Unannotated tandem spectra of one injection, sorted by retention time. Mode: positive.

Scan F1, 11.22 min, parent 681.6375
Weak [up to 10%]: [364.311,365.299,369.328,538.519,539.519,540.524,663.460,664.455,678.421,679.422,679.486,679.538]
Medium [10 to 30%]: [368.321]
Very strong [over 70%]: [367.318]

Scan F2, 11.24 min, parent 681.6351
Weak [up to 10%]: [213.136,312.289,365.308,368.854,376.057,391.139,403.366,428.382,439.199,503.499,539.525,607.391,678.380,678.431,678.504,678.547,679.408,679.449,679.552]
Medium [10 to 30%]: [368.318,538.520]
Very strong [over 70%]: [367.317]

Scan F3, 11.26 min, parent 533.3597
Weak [up to 10%]: [167.100,210.068,211.068,212.074,253.068,254.124,255.131,271.127,301.213,373.293,373.795,395.217,429.358,475.342,517.459,530.357,530.423,531.368,531.420,531.514]
Strong [30 to 70%]: [253.118]
Very strong [over 70%]: [533.359]

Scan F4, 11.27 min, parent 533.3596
Weak [up to 10%]: [118.018,210.060,211.077,254.122,255.133,271.129,279.198,351.235,441.337,455.349,467.150,505.365,513.402,530.345,530.399,530.445,530.497,531.358,531.438,531.505]
Strong [30 to 70%]: [253.119]
Very strong [over 70%]: [533.360]

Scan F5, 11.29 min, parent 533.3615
Weak [up to 10%]: [136.048,182.977,195.039,211.071,254.119,279.235,282.278,318.213,361.322,373.298,374.303,494.580,514.361,514.440,515.447,530.419,531.333,531.378,531.439,531.527]
Strong [30 to 70%]: [253.119]
Very strong [over 70%]: [533.360]

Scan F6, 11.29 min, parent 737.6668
Weak [up to 10%]: [125.001,136.066,184.071,201.021,217.040,266.217,279.226,367.235,368.316,393.274,419.757,487.260,534.820,538.361,688.455,724.420,734.507,734.557,735.479]
Medium [10 to 30%]: [394.337]
Strong [30 to 70%]: [367.319]
Very strong [over 70%]: [393.335]

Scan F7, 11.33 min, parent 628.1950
Weak [up to 10%]: [297.081,349.236]
Medium [10 to 30%]: [226.041,281.050,285.007,356.068,357.063,359.026,360.031,372.100,373.094,445.120,446.118,625.441,625.479,626.437,626.486]
Strong [30 to 70%]: [223.061,225.042,299.061,355.070]
Very strong [over 70%]: [371.101]

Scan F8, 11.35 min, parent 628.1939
Medium [10 to 30%]: [167.055,207.033,226.045,227.038,281.049,285.004,300.064,356.072,359.020,374.090,429.086,625.408,625.476,626.457]
Strong [30 to 70%]: [225.042,299.061,355.068,372.104,373.096,445.117]
Very strong [over 70%]: [223.063,371.100]

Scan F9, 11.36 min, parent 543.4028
Weak [up to 10%]: [219.172,244.110,254.129,260.142,262.156,270.277,291.191,301.288,348.267,398.248,526.403,527.347,528.390,540.368,540.420,541.450]
Medium [10 to 30%]: [253.122,300.291,540.532,541.540]
Very strong [over 70%]: [541.385,543.402]

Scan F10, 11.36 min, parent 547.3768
Weak [up to 10%]: [81.069,184.076,195.142,203.032,210.065,254.123,291.231,387.328,389.348,494.285,503.403,519.388,527.413,529.419,529.503,531.441,544.524,545.351]
Medium [10 to 30%]: [253.119,544.404]
Strong [30 to 70%]: [545.420]
Very strong [over 70%]: [547.377]

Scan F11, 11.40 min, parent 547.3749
Weak [up to 10%]: [95.086,195.042,210.066,211.071,231.133,254.124,255.129,271.127,305.248,470.229,509.410,519.395,520.380,526.902,527.402,530.439,543.396,544.492]
Medium [10 to 30%]: [544.403]
Strong [30 to 70%]: [253.120,545.414]
Very strong [over 70%]: [547.374]

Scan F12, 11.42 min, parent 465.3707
Weak [up to 10%]: [74.939,81.071,95.084,129.990,164.077,185.099,195.026,207.175,219.976,267.125,285.224,295.243,322.207,410.285,423.253,428.253,442.816,449.354,462.328,463.323,463.363]
Very strong [over 70%]: [465.369]

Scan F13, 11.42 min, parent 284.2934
Weak [up to 10%]: [93.070,123.104,205.190,206.034,232.872,233.900,243.863,255.103,261.892,279.907,282.275]
Very strong [over 70%]: [284.292]

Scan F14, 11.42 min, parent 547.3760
Weak [up to 10%]: [117.965,143.062,152.077,227.169,235.244,249.180,254.120,262.742,265.255,271.127,272.132,277.234,421.331,508.205,529.362,529.430,544.520,545.357]
Medium [10 to 30%]: [544.403]
Strong [30 to 70%]: [545.423]
Very strong [over 70%]: [253.121,547.377]

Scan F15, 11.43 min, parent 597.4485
Weak [up to 10%]: [127.077,177.091,189.118,194.057,202.087,231.164,247.125,295.232,299.256,319.216,487.444,524.329,577.479,578.467,580.442,594.290,594.476,595.317,595.402,595.527]
Medium [10 to 30%]: [595.434]
Very strong [over 70%]: [597.445]

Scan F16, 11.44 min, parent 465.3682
Weak [up to 10%]: [133.104,138.139,165.137,166.093,168.142,187.154,238.084,278.183,303.255,339.279,385.301,404.368,435.360,446.177,447.087,453.810,459.237,463.242,463.324,463.372,463.823]
Very strong [over 70%]: [465.370]

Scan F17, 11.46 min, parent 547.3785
Weak [up to 10%]: [95.089,110.073,189.158,263.238,271.149,328.918,340.965,347.860,378.421,403.309,410.200,465.087,467.134,527.403,528.402,544.510,545.360]
Medium [10 to 30%]: [254.121,544.406]
Strong [30 to 70%]: [253.118,545.413]
Very strong [over 70%]: [547.376]

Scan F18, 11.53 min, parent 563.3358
Weak [up to 10%]: [117.072,133.100,143.073,247.165,271.248,282.274,289.180,306.282,335.292,362.260,408.359,445.402,543.459,544.451,544.483,547.520,548.544,560.397]
Medium [10 to 30%]: [560.475,561.404]
Strong [30 to 70%]: [561.489]
Very strong [over 70%]: [563.335]

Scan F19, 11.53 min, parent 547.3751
Weak [up to 10%]: [134.091,171.105,203.140,210.064,229.200,233.047,235.094,271.129,275.200,406.368,433.347,498.236,530.426,531.502,539.500,544.511,545.494]
Medium [10 to 30%]: [254.126,544.405,545.416]
Strong [30 to 70%]: [253.119]
Very strong [over 70%]: [547.377]

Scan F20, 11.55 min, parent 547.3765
Weak [up to 10%]: [109.101,207.863,211.064,226.760,248.851,254.090,255.133,271.121,283.134,325.284,419.117,519.390,529.496,533.461,544.404,544.862,545.366,545.520]
Medium [10 to 30%]: [254.124,545.420]
Strong [30 to 70%]: [253.118]
Very strong [over 70%]: [547.374]

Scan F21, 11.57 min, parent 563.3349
Weak [up to 10%]: [79.058,136.116,169.126,195.140,249.222,264.273,305.267,444.077,461.360,464.474,467.305,542.460,543.477,545.496,548.543,560.371,561.349]
Medium [10 to 30%]: [560.402,560.479,561.409]
Very strong [over 70%]: [561.489,563.334]

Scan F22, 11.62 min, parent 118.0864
Weak [up to 10%]: [95.514]
Very strong [over 70%]: [118.086]

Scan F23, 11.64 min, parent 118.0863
Weak [up to 10%]: [76.935]
Very strong [over 70%]: [118.087]

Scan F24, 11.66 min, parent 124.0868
Weak [up to 10%]: [123.057,124.059]
Medium [10 to 30%]: [123.091,124.038]
Very strong [over 70%]: [124.086]

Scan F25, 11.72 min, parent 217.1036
Weak [up to 10%]: [174.947,176.126,215.125]
Very strong [over 70%]: [217.105]

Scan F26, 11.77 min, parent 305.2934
Weak [up to 10%]: [123.091,139.988,141.986,157.089,173.843,174.065,213.234,235.887,237.183,243.218,260.060]
Medium [10 to 30%]: [123.113,284.171,293.171]
Very strong [over 70%]: [305.296]

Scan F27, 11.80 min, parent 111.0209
Medium [10 to 30%]: [79.000,89.004,98.009,100.013,101.012]
Strong [30 to 70%]: [88.007,106.015,109.018]
Very strong [over 70%]: [97.010]

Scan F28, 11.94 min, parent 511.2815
Weak [up to 10%]: [124.085,180.063,197.149,247.166]
Medium [10 to 30%]: [119.086,160.950,207.175,208.168,256.262,257.202,352.308,393.162,465.389,496.489,497.396,508.410,511.287]
Strong [30 to 70%]: [463.375,509.320,509.549]
Very strong [over 70%]: [142.939,508.548]

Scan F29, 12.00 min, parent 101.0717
Strong [30 to 70%]: [98.013]
Very strong [over 70%]: [101.070]

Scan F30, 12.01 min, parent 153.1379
Weak [up to 10%]: [124.085]
Very strong [over 70%]: [153.140]

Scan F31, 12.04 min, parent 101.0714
Weak [up to 10%]: [100.116,101.103]
Strong [30 to 70%]: [100.075]
Very strong [over 70%]: [101.072]

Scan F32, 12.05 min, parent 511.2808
Weak [up to 10%]: [81.075,83.083,86.032,109.103,183.087,221.223,249.012,251.205,261.216,365.183,411.240,444.350,491.455]
Medium [10 to 30%]: [123.119,153.094,207.176,319.267,494.502]
Strong [30 to 70%]: [509.321,509.553]
Very strong [over 70%]: [142.939,508.550]

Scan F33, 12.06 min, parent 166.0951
Weak [up to 10%]: [126.069,147.090,149.068]
Medium [10 to 30%]: [120.079,148.092]
Strong [30 to 70%]: [83.063]
Very strong [over 70%]: [124.087,166.097]

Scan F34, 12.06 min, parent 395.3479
Weak [up to 10%]: [98.104,107.963,149.137,220.994,221.153,237.072,310.284,357.214,392.479,393.385]
Medium [10 to 30%]: [275.273,393.328]
Very strong [over 70%]: [395.352]

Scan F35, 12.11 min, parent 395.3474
Weak [up to 10%]: [140.989,184.868,247.133,262.108,297.291,346.988,348.043,372.183]
Very strong [over 70%]: [395.349]

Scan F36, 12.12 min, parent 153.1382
Weak [up to 10%]: [124.087]
Very strong [over 70%]: [153.138]

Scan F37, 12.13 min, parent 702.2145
Medium [10 to 30%]: [132.103,225.045,285.007,306.204,325.223,356.069,359.026,360.032,372.106,438.287,699.466,700.503]
Strong [30 to 70%]: [184.070,226.047,297.082,355.068,445.115,446.116,699.507]
Very strong [over 70%]: [223.064,299.063,371.100]

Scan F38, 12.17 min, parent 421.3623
Weak [up to 10%]: [133.101,158.153,170.997,181.025,183.161,204.030,207.036,235.141,284.125,288.173,301.157,390.228,396.000,400.322,404.337,405.360,414.787]
Very strong [over 70%]: [421.360]

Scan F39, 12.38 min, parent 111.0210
Medium [10 to 30%]: [100.017,106.019,109.016]
Strong [30 to 70%]: [88.004]
Very strong [over 70%]: [97.010]

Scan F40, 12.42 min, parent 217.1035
Weak [up to 10%]: [176.127,202.066]
Medium [10 to 30%]: [152.930,189.115]
Very strong [over 70%]: [217.102]

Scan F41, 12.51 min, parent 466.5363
Weak [up to 10%]: [79.020,99.031,144.956,149.138,158.964,189.165,197.173,204.184,205.112,220.206,242.287,265.058,349.173,396.415,396.975,402.910,419.390,420.265,426.175,464.431]
Medium [10 to 30%]: [224.201]
Very strong [over 70%]: [466.532]

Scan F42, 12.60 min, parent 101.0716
Weak [up to 10%]: [98.008]
Very strong [over 70%]: [101.071]

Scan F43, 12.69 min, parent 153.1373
Weak [up to 10%]: [153.065]
Medium [10 to 30%]: [153.081,153.106]
Very strong [over 70%]: [153.137]

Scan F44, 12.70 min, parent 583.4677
Weak [up to 10%]: [133.101,135.124,139.087,159.121,195.098,205.188,235.126,270.241,277.179,282.277,282.321,313.328,365.306,371.244,465.473,541.476,545.493,568.443,580.440,580.645]
Medium [10 to 30%]: [581.453]
Very strong [over 70%]: [583.468]

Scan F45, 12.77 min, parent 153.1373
Weak [up to 10%]: [111.090]
Very strong [over 70%]: [153.139]

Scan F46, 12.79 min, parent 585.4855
Weak [up to 10%]: [188.155,193.101,253.236,276.164,312.331,341.284,405.376,429.362,465.467,476.392,478.390,503.906,541.989,565.492,566.518,568.538,569.497,582.413,582.551]
Medium [10 to 30%]: [582.461]
Very strong [over 70%]: [583.467,585.481]

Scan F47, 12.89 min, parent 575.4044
Weak [up to 10%]: [210.068,211.075,265.256,266.262,271.129,272.264,283.282,343.258,344.272,393.284,536.499,554.455,554.513,558.487,572.426,572.465]
Medium [10 to 30%]: [254.121,572.527,573.445,573.532]
Very strong [over 70%]: [253.118,575.407]

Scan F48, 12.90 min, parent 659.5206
Weak [up to 10%]: [101.072,121.098,149.125,179.101,194.113,199.046,241.081,312.255,334.245,337.183,380.318,447.378,520.430,569.508,617.408,625.472,640.538,656.018,656.605]
Medium [10 to 30%]: [656.530]
Strong [30 to 70%]: [657.508]
Very strong [over 70%]: [659.523]

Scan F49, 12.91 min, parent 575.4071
Weak [up to 10%]: [101.072,121.105,135.105,144.112,264.263,270.278,282.281,343.259,523.791,547.418,554.503,555.512,557.514,558.464,573.321]
Medium [10 to 30%]: [254.123,572.432,572.523,573.452,573.530]
Very strong [over 70%]: [253.119,575.408]

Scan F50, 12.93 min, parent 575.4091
Weak [up to 10%]: [110.105,164.917,185.140,210.067,254.118,264.271,283.275,300.291,343.259,393.281,527.480,536.517,537.504,572.438,572.486]
Medium [10 to 30%]: [282.273,554.510,572.533,573.450,573.539]
Strong [30 to 70%]: [253.117]
Very strong [over 70%]: [575.406]

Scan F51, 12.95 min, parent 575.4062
Weak [up to 10%]: [164.927,235.134,252.265,254.116,255.136,265.255,271.133,282.276,307.275,493.303,537.416,554.515,555.518,557.526,560.477,572.442,572.495]
Medium [10 to 30%]: [264.266,573.450,573.518]
Strong [30 to 70%]: [253.118]
Very strong [over 70%]: [575.407]

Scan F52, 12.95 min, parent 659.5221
Weak [up to 10%]: [139.151,144.137,149.135,151.156,202.946,236.136,251.181,277.213,302.215,307.264,314.251,447.381,487.398,522.029,576.142,621.281,622.535,641.525,655.508,656.511]
Strong [30 to 70%]: [657.507]
Very strong [over 70%]: [659.524]

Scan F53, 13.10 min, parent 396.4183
Weak [up to 10%]: [107.086,109.103,143.102,165.081,171.058,172.172,190.994,211.098,228.223,256.265,279.076,355.232,355.381,372.734,379.330]
Very strong [over 70%]: [396.418]

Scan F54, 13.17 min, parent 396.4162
Weak [up to 10%]: [103.052,169.062,190.010,226.072,256.256,261.237,280.259,284.251,370.191,379.310,394.410]
Medium [10 to 30%]: [144.138]
Very strong [over 70%]: [396.420]

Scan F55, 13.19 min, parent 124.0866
Weak [up to 10%]: [83.064]
Very strong [over 70%]: [124.086]

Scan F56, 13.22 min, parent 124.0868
Weak [up to 10%]: [124.245]
Medium [10 to 30%]: [124.039]
Very strong [over 70%]: [124.086]

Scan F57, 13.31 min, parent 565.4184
Weak [up to 10%]: [121.104,252.267,259.159,266.268,283.283,529.495]
Medium [10 to 30%]: [173.092,258.157,265.254,310.312,330.253,405.370,545.503,547.504,562.449,562.498,563.408,563.492]
Strong [30 to 70%]: [282.278,544.512]
Very strong [over 70%]: [264.267,565.424]

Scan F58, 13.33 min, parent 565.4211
Weak [up to 10%]: [191.104,258.159,529.492,563.420]
Medium [10 to 30%]: [135.115,173.093,252.268,265.244,265.269,310.313,327.336,330.252,405.374,527.487,546.514,547.514,562.489]
Strong [30 to 70%]: [264.268,282.278,544.502,545.509]
Very strong [over 70%]: [565.422]

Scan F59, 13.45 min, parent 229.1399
Weak [up to 10%]: [106.935,145.963,163.965,184.891,204.986]
Very strong [over 70%]: [229.140]

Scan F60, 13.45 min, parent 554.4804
Weak [up to 10%]: [95.083,127.078,282.278,300.283,330.004,332.283,444.387,534.519]
Medium [10 to 30%]: [76.043,144.932,511.279,533.518,536.505,538.511,551.444,552.370]
Strong [30 to 70%]: [142.937,237.220,264.265,313.258]
Very strong [over 70%]: [312.255,330.261]

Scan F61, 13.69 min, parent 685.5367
Weak [up to 10%]: [101.074,155.081,161.097,263.154,326.221,343.174,407.406,410.346,485.400,516.457,568.503,586.438,604.824,609.507,632.489,644.425,644.538,653.515,682.474,683.446]
Medium [10 to 30%]: [683.531]
Very strong [over 70%]: [685.539]

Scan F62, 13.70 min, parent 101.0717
Weak [up to 10%]: [101.045]
Very strong [over 70%]: [101.071]

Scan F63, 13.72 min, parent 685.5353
Weak [up to 10%]: [101.071,126.106,195.094,223.124,263.160,285.245,303.198,324.198,324.236,329.256,339.170,445.359,448.177,487.282,531.408,585.453,631.472,668.550,683.401,683.635]
Medium [10 to 30%]: [683.525]
Very strong [over 70%]: [685.538]

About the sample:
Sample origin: Mus musculus
Acquired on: maXis
Preparation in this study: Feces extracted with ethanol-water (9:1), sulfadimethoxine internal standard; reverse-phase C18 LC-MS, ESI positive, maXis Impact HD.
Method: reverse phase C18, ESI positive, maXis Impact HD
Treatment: high-fat diet
Extract: ethanol-water (9:1)
Time: 5 months
Antibiotics: none
Material: feces
Health: NASH driven HCC, TGFbrko
Strain: FVB
Project: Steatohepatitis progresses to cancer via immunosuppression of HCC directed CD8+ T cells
